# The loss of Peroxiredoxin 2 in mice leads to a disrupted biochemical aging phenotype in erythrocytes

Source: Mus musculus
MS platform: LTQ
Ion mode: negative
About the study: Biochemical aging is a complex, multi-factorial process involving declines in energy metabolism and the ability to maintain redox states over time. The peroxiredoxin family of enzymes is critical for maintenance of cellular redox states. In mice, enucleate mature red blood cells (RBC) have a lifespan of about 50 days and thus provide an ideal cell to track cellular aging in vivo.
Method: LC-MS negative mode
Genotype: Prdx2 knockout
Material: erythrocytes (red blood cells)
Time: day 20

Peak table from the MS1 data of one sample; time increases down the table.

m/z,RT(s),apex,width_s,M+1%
222.2,219,1.7e3,2,-
224.2,219,1.3e3,5,-
313.2,219,1.3e3,2,-
433.0,219,1.0e3,9,-
408.5,219,9.7e2,2,-
272.4,220,2.0e3,4,-
434.2,220,1.9e3,2,-
267.3,220,1.2e3,6,-
315.2,220,1.1e3,5,-
144.4,221,7.3e3,4,-
421.3,221,1.3e3,2,-
524.3,221,1.1e3,7,-
327.2,221,1.1e3,1,-
606.4,221,1.1e3,4,-
395.7,221,1.0e3,11,-
325.2,221,2.8e3,2,36
242.4,221,1.9e3,2,-
494.1,221,1.5e3,3,-
329.7,221,1.0e3,7,-
484.4,222,1.7e3,2,-
520.2,222,1.3e3,3,38
480.9,222,1.1e3,6,-
374.4,222,1.1e3,5,-
327.8,222,1.6e3,1,-
365.3,222,1.4e3,4,-
434.7,222,1.2e3,10,-
456.7,223,2.0e3,5,-
226.2,223,1.5e3,5,-
468.2,223,1.2e3,4,-
257.2,223,1.6e3,6,-
505.9,223,1.5e3,10,-
258.4,223,1.3e3,7,-
442.6,223,1.1e3,3,-
399.9,223,1.0e3,3,-
355.0,224,1.1e3,4,-
443.4,224,9.7e2,6,-
606.4,224,9.7e2,3,-
372.7,224,1.7e3,24,-
265.2,224,1.5e3,2,-
272.9,224,1.4e3,5,-
